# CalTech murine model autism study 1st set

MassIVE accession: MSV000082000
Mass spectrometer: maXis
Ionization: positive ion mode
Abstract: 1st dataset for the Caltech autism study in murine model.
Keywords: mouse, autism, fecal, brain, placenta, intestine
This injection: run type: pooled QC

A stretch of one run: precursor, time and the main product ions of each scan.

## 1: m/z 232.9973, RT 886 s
131.9694,17  132.9582,41  158.9380,17  172.9901,26  191.0508,16
191.9726,100  192.9432,18  193.0292,19  209.9827,52  214.9879,25

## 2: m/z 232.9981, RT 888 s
132.9585,21  142.9533,21  162.9714,21  172.9520,10  173.9596,31
190.9588,13  190.9836,15  191.9699,100  208.9782,20  209.9787,47

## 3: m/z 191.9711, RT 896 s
132.9582,26  142.9549,18  149.9636,13  150.9684,26  160.9994,11
162.9701,21  165.0049,10  173.9625,44  179.0890,9  191.9701,100

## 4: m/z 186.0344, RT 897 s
84.9593,28  98.9751,100  116.9847,41  140.0016,29  145.0069,30
158.0119,44  161.9697,27  162.9913,38  163.0171,70  181.0297,58

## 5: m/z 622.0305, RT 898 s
155.0666,13  243.9394,14  265.9616,15  269.8846,14  393.9671,15
428.2608,16  454.8175,14  504.3260,22  513.9553,16  622.0258,100

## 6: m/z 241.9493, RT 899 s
98.9756,100  116.9859,28  134.9920,21  140.0018,49  158.0093,32
158.9981,41  173.9842,19  177.0078,57  195.0142,42  200.9776,20

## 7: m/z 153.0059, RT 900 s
81.0743,14  90.9469,16  100.9427,14  100.9907,11  103.9920,11
111.9851,18  132.9589,100  142.9532,42  148.9728,18  150.9700,61

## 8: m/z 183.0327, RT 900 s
84.9591,27  95.9752,17  97.9689,100  98.9746,73  113.9626,37
116.9846,33  134.9929,19  141.9590,93  159.9664,20  181.0288,16

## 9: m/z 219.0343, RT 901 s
89.9716,14  98.9752,100  116.9868,62  132.9576,17  172.9574,15
174.9852,14  175.9834,16  177.0076,19  195.0108,29  217.1056,24
